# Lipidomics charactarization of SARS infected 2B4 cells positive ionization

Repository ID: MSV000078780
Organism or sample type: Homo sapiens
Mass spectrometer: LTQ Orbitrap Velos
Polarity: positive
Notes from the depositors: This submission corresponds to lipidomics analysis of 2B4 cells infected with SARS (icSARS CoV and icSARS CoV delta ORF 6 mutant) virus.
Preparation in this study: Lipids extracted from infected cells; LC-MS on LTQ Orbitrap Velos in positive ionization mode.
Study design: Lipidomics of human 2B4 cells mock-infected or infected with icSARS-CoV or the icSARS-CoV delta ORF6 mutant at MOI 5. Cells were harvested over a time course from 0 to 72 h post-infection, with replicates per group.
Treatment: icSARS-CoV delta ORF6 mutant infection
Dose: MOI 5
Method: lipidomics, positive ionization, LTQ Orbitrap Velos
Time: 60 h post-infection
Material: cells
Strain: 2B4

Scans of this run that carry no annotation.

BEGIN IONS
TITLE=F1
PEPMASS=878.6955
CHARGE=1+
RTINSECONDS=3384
184.0008 100
184.8931 6
577.6324 7
579.6428 8
592.4522 3
605.6445 6
695.7373 2
737.7246 6
747.7575 4
761.6320 4
819.7365 3
861.7065 3
END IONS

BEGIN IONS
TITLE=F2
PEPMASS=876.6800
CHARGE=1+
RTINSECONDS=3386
184.0276 100
526.3911 3
566.4501 4
575.5672 3
577.5391 25
603.6073 12
605.5725 2
691.6968 7
735.6830 14
817.7479 6
858.8138 2
859.8127 6
END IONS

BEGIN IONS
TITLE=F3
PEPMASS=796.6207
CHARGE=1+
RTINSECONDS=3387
184.0238 100
184.9238 5
392.2845 7
405.3118 3
523.4899 6
537.5430 2
551.5352 3
613.6576 3
616.6544 29
618.6730 3
634.6774 12
655.6194 52
736.6116 7
737.5924 52
753.5537 5
763.5687 2
778.6760 4
779.5468 3
796.6255 4
END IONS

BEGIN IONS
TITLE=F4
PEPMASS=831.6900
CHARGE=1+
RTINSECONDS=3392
184.0026 100
184.9879 8
185.9896 3
668.7292 5
669.6838 31
705.5736 3
772.5482 3
787.7085 3
813.7009 28
END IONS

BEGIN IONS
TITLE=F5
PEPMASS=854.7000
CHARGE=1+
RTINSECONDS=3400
184.0041 95
185.0023 15
186.0271 3
552.5632 4
581.6032 3
655.5754 33
669.6582 5
670.6926 2
671.6176 4
674.6830 16
692.7180 7
712.7575 2
713.6589 10
731.7070 2
769.5642 4
794.6243 51
795.6534 62
796.7286 16
811.5961 18
812.5842 7
836.6971 100
837.5623 10
END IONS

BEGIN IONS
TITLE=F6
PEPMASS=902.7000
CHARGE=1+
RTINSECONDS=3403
183.9879 100
552.4071 4
592.4995 10
603.5720 13
719.6179 3
761.7290 3
766.6778 3
782.6093 3
842.7139 5
843.6294 50
884.6365 3
885.7781 7
902.7106 10
END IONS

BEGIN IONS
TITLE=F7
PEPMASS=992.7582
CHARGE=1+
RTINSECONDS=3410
635.4591 4
650.7216 4
663.6846 2
668.7015 100
830.6754 27
856.6060 11
963.1340 6
974.7682 13
975.8803 6
END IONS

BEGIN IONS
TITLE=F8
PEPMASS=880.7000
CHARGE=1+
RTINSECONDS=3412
184.0179 100
185.0202 25
186.0227 7
579.5748 5
594.6018 3
607.7004 4
739.7570 6
793.5900 3
821.7084 3
837.6865 2
862.9236 3
863.5969 22
END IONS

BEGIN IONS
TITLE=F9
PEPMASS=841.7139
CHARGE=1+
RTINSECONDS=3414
184.0298 100
656.6104 13
700.6638 3
717.6743 7
781.6324 3
782.6874 3
823.7524 30
END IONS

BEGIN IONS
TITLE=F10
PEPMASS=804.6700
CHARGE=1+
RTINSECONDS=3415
184.0456 100
185.0171 29
186.0455 8
385.3079 4
420.3507 14
605.6017 29
619.6314 5
663.6730 4
680.6831 7
745.5098 4
761.6326 2
786.7617 4
END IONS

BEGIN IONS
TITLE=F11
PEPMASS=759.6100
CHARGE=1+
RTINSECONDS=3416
184.0344 35
185.0453 5
339.2793 22
340.3258 19
364.2491 31
365.2650 26
367.3203 16
368.3064 15
390.3185 4
391.3096 5
392.2866 58
393.2885 44
395.3030 10
396.3534 13
420.3240 97
421.3160 100
446.3870 2
447.4777 3
605.5942 9
618.6985 5
741.6342 52
END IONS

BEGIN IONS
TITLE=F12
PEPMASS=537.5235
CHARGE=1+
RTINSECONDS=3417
99.1272 6
113.1439 7
123.0926 5
127.0584 13
137.0166 4
141.0483 16
155.0981 21
169.1290 15
183.2166 10
225.1487 36
239.1806 14
257.2382 5
263.2230 24
281.2116 100
282.0186 7
297.2200 27
299.3324 4
309.2453 4
504.0634 17
518.6605 4
520.0275 56
521.1917 7
END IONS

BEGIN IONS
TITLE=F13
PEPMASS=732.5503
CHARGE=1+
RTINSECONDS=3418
184.0421 100
313.2570 3
364.2538 5
392.2791 4
393.2942 6
394.2897 4
420.3136 18
591.5996 17
714.5762 7
END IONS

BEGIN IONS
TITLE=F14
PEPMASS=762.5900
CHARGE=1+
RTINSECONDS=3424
184.0190 100
184.9844 21
186.0025 7
577.5397 13
621.6379 11
END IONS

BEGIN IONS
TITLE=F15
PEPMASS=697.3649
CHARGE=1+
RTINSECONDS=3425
305.3320 17
311.3146 4
323.3108 100
339.9752 22
411.3677 12
573.5257 2
599.5605 3
633.7705 3
641.5875 8
678.9288 10
680.2360 83
END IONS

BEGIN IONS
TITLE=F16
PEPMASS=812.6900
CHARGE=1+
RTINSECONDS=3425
184.0351 3
264.2437 4
265.2428 3
619.6972 4
620.6808 5
627.6105 10
630.6982 18
631.6968 66
632.6729 100
633.6660 9
634.6854 10
648.7159 8
649.6808 31
650.6702 44
753.5745 2
END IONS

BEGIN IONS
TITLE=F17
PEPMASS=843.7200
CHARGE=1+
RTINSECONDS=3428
184.0245 100
185.0099 21
185.9923 7
459.2228 2
505.2662 5
658.6307 2
718.7462 2
784.7210 3
824.7709 15
825.7653 28
END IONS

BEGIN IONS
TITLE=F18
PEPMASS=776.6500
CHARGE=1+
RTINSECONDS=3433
184.0203 100
185.0123 12
186.0097 4
385.2646 22
387.3755 4
390.2776 11
392.2928 59
577.5369 6
591.5854 23
635.5951 10
652.7004 3
733.5583 3
758.5925 10
776.6474 4
END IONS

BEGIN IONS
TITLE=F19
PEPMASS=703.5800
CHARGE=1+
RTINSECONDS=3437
184.0120 100
339.2717 8
340.2499 8
364.2295 31
365.2369 28
685.5888 21
END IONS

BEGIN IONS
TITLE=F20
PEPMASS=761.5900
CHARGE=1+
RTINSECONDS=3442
184.0256 100
185.0053 13
620.6451 10
END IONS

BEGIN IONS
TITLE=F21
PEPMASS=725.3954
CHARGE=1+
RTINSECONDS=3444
333.2926 24
339.9729 21
351.3283 100
361.2500 9
362.2723 12
364.2391 35
365.2542 28
600.6318 3
627.6221 4
666.5005 17
669.6049 3
681.5075 6
682.5264 5
706.9127 4
707.7463 27
708.4100 45
END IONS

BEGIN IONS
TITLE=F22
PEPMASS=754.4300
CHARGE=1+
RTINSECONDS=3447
340.0046 16
341.0206 4
361.3877 11
362.3853 29
363.2485 3
379.4212 31
380.3914 100
392.3796 9
393.3541 3
613.6251 6
695.6107 6
711.6756 3
736.7897 13
737.4610 43
END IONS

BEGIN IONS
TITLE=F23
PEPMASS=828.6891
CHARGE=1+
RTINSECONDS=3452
184.0416 23
687.6824 100
810.7142 10
END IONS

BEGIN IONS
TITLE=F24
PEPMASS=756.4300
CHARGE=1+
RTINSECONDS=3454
183.9971 4
340.0361 9
341.0744 3
341.9885 20
343.0760 7
361.4250 6
362.3409 36
364.4245 11
379.3475 34
380.3802 100
381.4169 32
382.3896 36
390.3159 8
392.3389 4
393.3436 3
418.2422 5
420.2939 5
615.6378 5
696.5618 3
697.6049 17
738.7113 12
739.4172 65
END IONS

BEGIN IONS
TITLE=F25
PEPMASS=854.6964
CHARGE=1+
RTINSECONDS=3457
184.0052 100
184.9449 7
655.5674 4
713.6771 15
794.6102 4
795.7366 3
854.6878 4
END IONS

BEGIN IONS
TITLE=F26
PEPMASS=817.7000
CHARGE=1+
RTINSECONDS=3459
184.0030 100
185.0077 21
186.0034 6
632.5840 10
693.6251 3
758.5612 3
798.7318 7
799.7227 20
END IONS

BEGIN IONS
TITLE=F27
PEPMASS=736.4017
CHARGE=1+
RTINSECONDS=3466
184.0165 100
184.9961 26
186.0937 10
294.3591 2
295.3148 3
367.3277 2
378.3490 4
379.3988 5
425.4777 10
426.4808 5
497.4957 2
551.4621 6
577.6075 2
589.6268 2
590.6500 3
594.9153 8
595.6345 32
612.6529 10
701.6837 20
717.9725 5
718.7728 14
719.7064 7
END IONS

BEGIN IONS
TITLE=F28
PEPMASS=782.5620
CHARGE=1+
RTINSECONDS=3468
184.0194 22
391.3523 3
392.3715 8
393.2913 2
420.3250 7
599.5502 19
602.6373 4
620.7162 3
627.6659 2
641.6191 12
723.5472 100
724.5615 2
739.5961 4
764.6764 4
END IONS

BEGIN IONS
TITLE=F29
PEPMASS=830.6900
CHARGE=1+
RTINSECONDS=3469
184.0077 55
185.0092 11
185.9873 2
446.3619 2
631.6799 3
645.5871 3
668.6964 25
687.6956 7
688.7009 9
689.6920 100
771.5676 5
787.6753 4
812.7115 4
END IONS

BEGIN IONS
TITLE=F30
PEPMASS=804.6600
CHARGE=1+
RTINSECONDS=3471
184.0305 100
184.9947 23
186.0211 5
420.3906 3
605.5687 20
619.6687 4
661.6075 2
662.9053 3
663.6636 27
680.7484 7
681.6834 2
745.6204 2
786.7351 7
END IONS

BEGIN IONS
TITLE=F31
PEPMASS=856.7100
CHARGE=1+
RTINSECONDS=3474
184.0312 60
184.9970 11
186.0167 3
657.6968 2
694.7441 100
715.7173 8
769.5920 9
770.6283 2
791.7311 2
796.6790 10
797.6770 12
813.7137 6
821.4423 3
838.8199 4
END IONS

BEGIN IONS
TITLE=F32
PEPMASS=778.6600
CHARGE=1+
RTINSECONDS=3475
184.0348 37
185.0303 9
186.0195 3
387.2913 15
390.2982 3
392.3005 39
393.3416 3
418.3983 2
637.6155 6
654.6611 100
655.6749 5
743.6841 3
760.5772 7
END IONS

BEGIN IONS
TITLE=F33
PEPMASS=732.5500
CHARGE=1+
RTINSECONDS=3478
184.0159 100
184.8096 4
313.2912 2
341.2787 9
364.2561 9
369.3283 2
392.2916 39
393.2859 6
394.3003 3
420.3199 11
591.6001 15
714.5313 11
END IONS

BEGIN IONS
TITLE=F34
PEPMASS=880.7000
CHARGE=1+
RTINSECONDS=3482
184.0238 100
184.9614 16
186.0158 6
283.0507 2
287.0772 3
579.5375 8
592.5027 2
607.6557 3
621.5441 7
697.6923 3
737.8637 2
739.7236 21
749.7665 4
793.5618 7
798.6860 4
803.5469 2
821.7463 8
862.6721 11
863.5709 13
END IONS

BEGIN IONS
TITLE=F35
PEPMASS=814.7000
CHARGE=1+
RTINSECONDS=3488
184.0204 100
184.9855 6
629.5974 16
650.7645 2
651.7059 15
652.7046 7
673.6370 4
691.7443 2
755.5677 12
795.7983 4
796.7338 11
797.6699 4
END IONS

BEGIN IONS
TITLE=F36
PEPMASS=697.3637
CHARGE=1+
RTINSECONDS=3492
305.2997 17
311.3300 9
323.3066 100
339.9891 23
573.5831 4
599.6223 4
641.5929 13
678.7040 15
680.2021 96
END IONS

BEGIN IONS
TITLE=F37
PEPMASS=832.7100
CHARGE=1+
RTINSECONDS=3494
183.9964 4
281.0062 2
355.0228 9
668.6815 12
669.7046 29
670.6814 100
814.7261 3
END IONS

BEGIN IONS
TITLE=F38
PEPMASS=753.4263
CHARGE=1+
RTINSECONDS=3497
340.0210 18
361.3980 34
379.3909 100
392.3587 2
393.3521 2
736.3613 38
END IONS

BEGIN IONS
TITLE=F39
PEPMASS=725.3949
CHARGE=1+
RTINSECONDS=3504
333.3066 28
340.0139 17
351.3370 100
361.3201 10
362.2708 12
364.2746 34
365.2464 28
601.5695 3
627.7146 5
666.5049 20
669.6016 4
681.4844 3
682.5325 5
706.9357 5
707.7716 22
708.4200 45
END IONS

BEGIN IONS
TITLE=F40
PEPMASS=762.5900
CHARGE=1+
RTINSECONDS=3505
184.0178 100
185.0233 23
186.0046 9
577.5471 29
621.6734 3
END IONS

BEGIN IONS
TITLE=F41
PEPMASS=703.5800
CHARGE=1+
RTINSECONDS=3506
184.0504 100
339.2721 6
340.2994 8
364.2491 27
365.2381 24
685.5922 23
END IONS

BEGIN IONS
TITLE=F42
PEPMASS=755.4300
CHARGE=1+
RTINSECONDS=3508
340.1248 9
341.0859 7
342.0784 19
361.3454 43
362.3812 11
363.3649 20
364.3141 8
378.4408 4
379.3681 100
380.4092 43
381.4084 84
392.3994 15
393.3900 12
572.5696 5
613.7125 4
614.5850 15
695.6469 7
696.5900 18
712.6104 4
736.6412 4
737.8063 26
738.4226 75
END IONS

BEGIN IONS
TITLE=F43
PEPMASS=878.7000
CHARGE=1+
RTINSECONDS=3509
183.9987 68
577.6202 3
579.5760 4
592.5174 2
605.6335 4
737.6786 100
819.6204 3
END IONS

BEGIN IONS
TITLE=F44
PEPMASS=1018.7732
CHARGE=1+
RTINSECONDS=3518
292.2291 8
402.4732 10
425.2328 9
625.5710 8
627.7368 11
639.4537 7
658.3174 9
676.7397 28
866.6777 8
882.6339 48
920.8806 13
926.2568 8
933.6902 46
934.9454 11
938.8135 7
955.5348 13
958.3939 11
972.5685 19
982.7384 13
996.1876 11
1000.8832 100
1001.7687 8
END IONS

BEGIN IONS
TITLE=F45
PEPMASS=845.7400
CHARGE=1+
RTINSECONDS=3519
184.0009 100
184.9883 19
185.9902 5
660.6444 7
785.5905 3
786.5875 3
826.8831 7
827.7504 10
END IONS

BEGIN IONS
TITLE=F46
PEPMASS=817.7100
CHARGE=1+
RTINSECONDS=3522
184.0356 100
185.0209 21
186.0898 6
632.7311 3
798.7663 4
799.7483 25
END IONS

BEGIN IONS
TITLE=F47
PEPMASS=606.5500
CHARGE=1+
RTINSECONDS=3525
135.0456 4
151.1265 3
247.1935 10
248.2278 6
249.2689 3
264.2539 4
265.2023 50
266.2216 63
267.2122 20
268.2158 9
284.2928 9
321.2519 9
322.2615 5
340.3335 8
341.3491 3
531.5453 4
532.5096 10
550.3796 4
551.3442 8
588.6152 100
589.5429 6
598.0503 5
END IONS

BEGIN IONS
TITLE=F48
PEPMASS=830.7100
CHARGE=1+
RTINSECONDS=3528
184.0137 13
185.0101 2
668.6713 100
669.3724 4
689.6870 10
812.7461 2
END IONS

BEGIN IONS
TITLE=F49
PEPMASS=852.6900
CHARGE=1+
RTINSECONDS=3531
184.0311 10
711.6761 100
712.4194 4
792.6491 3
END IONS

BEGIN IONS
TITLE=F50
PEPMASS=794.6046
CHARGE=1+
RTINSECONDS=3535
184.0123 72
184.8850 3
264.2331 45
292.2589 7
495.4950 2
521.5292 4
523.5721 9
526.4200 3
537.5334 2
549.5132 3
602.6645 4
609.5971 2
614.6686 100
616.6692 14
632.6871 31
653.5845 62
735.5712 33
751.5649 3
776.5939 4
777.5353 2
END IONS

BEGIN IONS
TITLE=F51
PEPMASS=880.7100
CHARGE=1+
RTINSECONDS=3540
184.0023 100
185.0079 5
186.1414 3
282.9649 2
286.9581 3
579.5734 7
592.4890 6
605.6598 3
607.6854 5
621.5825 9
697.6653 3
738.7000 3
739.6915 23
793.5840 6
794.5543 3
795.6528 2
798.7775 2
821.4677 5
862.6538 9
863.5490 14
END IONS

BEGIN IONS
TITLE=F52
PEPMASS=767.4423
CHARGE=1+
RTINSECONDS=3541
184.0038 20
339.9521 14
375.3718 35
393.3831 100
526.3424 3
625.5266 6
626.5601 30
627.6002 3
642.6560 3
643.6970 2
707.5424 14
708.5510 7
723.6290 3
724.5197 2
749.7206 7
750.4247 27
END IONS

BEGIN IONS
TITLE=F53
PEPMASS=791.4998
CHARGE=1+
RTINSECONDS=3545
184.0260 27
185.0243 5
321.9237 16
417.4485 47
435.4425 93
605.5753 15
606.5739 100
607.2925 4
649.5814 4
650.5882 8
731.5902 3
747.5963 3
774.3524 20
END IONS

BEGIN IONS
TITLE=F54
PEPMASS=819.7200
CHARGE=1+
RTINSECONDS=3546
184.0130 100
185.0027 22
185.9859 7
463.2348 3
634.7191 3
760.5927 2
800.7966 5
801.7563 12
819.7090 3
END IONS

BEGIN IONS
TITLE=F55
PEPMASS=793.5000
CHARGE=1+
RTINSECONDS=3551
183.9824 77
185.0501 8
321.8945 15
322.9489 9
323.9637 14
417.3901 53
418.4468 27
419.4321 46
435.4077 100
436.4336 56
437.4243 87
521.4451 7
522.4814 8
606.6346 9
607.6075 8
608.5657 30
652.5552 78
668.6680 9
733.5530 15
734.6243 11
775.6043 12
776.4572 47
END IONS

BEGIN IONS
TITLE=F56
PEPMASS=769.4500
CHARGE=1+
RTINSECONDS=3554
183.9983 28
184.9943 2
339.9738 2
375.4446 4
376.4135 5
377.4518 3
393.3981 9
394.4198 5
395.3921 9
431.2601 2
459.2755 3
627.6412 7
628.5838 100
629.5656 3
709.5549 27
710.6007 25
726.6644 3
751.6666 4
752.4464 7
END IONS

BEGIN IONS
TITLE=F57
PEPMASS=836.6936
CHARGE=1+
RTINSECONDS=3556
184.0116 7
389.3086 5
448.3784 17
474.3705 7
475.4594 2
537.4604 2
563.5381 3
565.6155 3
651.5715 100
652.5126 2
654.7242 4
656.6774 5
695.7146 5
749.5858 3
776.6280 6
777.6494 15
778.6555 75
792.6542 3
793.7450 3
818.7013 5
END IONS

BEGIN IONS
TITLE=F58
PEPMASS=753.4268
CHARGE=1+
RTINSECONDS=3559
339.9790 18
361.3484 36
362.2297 5
364.3108 3
379.3573 100
390.3866 2
392.2438 23
393.2974 20
612.5371 4
709.5584 4
710.5746 2
736.2231 49
END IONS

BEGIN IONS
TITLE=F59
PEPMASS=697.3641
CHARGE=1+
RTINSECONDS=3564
305.3463 13
311.2741 6
323.2920 66
339.9549 15
573.4730 3
599.5306 4
641.4461 6
661.6981 2
678.7137 28
680.0293 100
680.8065 3
END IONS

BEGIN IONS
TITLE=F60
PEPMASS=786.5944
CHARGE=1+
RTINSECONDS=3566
184.0474 100
294.2657 2
313.2477 4
364.2380 18
367.3107 4
392.2527 79
392.9197 5
395.3448 27
420.3044 16
423.4097 8
448.3596 6
474.3790 30
601.6344 2
645.5952 5
768.6462 19
END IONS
